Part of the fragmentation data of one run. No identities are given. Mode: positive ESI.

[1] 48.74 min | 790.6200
Ion m/z: 184.031; 185.023; 186.007; 406.310; 605.574; 649.534; 747.474
abundance: 999; 231; 81; 65; 301; 135; 34

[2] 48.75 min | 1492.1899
Ion m/z: 720.625; 732.667; 745.725; 746.612; 747.612; 748.618; 760.604; 772.633; 929.781; 1433.154
abundance: 116; 58; 39; 999; 70; 31; 253; 127; 76; 53

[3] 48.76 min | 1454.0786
Ion m/z: 720.566; 721.572; 722.583; 732.579; 734.592; 735.614; 747.718; 748.671; 917.663; 1395.074
abundance: 999; 169; 70; 68; 839; 116; 119; 185; 83; 82

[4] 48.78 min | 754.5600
Ion m/z: 361.291; 362.296; 363.296; 365.283; 390.337; 392.335; 393.317; 394.300; 613.589; 736.611
abundance: 147; 249; 167; 50; 39; 634; 999; 566; 548; 319

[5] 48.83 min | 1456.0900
Ion m/z: 720.731; 721.664; 722.621; 734.652; 735.674; 736.612; 747.870; 748.673; 749.722; 918.819
abundance: 497; 999; 298; 388; 822; 430; 84; 228; 133; 151

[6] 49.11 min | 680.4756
Ion m/z: 441.394; 537.564; 538.569; 539.568; 568.464; 583.613; 623.510; 624.470; 662.527; 663.421
abundance: 70; 114; 128; 999; 74; 89; 55; 805; 373; 354

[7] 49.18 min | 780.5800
Ion m/z: 91.054; 93.070; 184.072; 294.314; 295.318; 387.286; 388.290; 389.294; 392.291; 393.293
abundance: 32; 36; 999; 39; 57; 95; 186; 125; 37; 46

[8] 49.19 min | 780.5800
Ion m/z: 387.296; 388.304; 389.290; 392.303; 393.290; 394.289; 419.303; 420.297; 639.583; 762.599
abundance: 235; 448; 283; 706; 999; 541; 94; 62; 401; 316

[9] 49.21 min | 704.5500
Ion m/z: 184.072; 185.076; 339.288; 340.291; 341.294; 365.262
abundance: 999; 92; 101; 164; 112; 31

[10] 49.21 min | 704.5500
Ion m/z: 184.000; 339.247; 340.267; 341.275; 364.240; 365.234; 366.221; 563.527; 686.519
abundance: 126; 43; 71; 49; 173; 277; 158; 999; 104

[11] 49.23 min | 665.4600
Ion m/z: 439.201; 440.205; 441.207; 495.264; 496.267; 497.269; 552.329; 553.332; 609.394
abundance: 59; 232; 208; 133; 755; 999; 180; 385; 51

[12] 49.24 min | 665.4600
Ion m/z: 552.382; 553.366; 608.538; 609.438
abundance: 56; 125; 228; 999

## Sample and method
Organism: Homo sapiens
MS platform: LTQ Orbitrap Velos
Preparation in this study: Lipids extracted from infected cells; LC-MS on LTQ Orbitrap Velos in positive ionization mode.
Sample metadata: treatment: icSARS-CoV infection; time: 72 h post-infection; dose: MOI 5; material: cells; method: lipidomics, positive ionization, LTQ Orbitrap Velos; strain: 2B4
Data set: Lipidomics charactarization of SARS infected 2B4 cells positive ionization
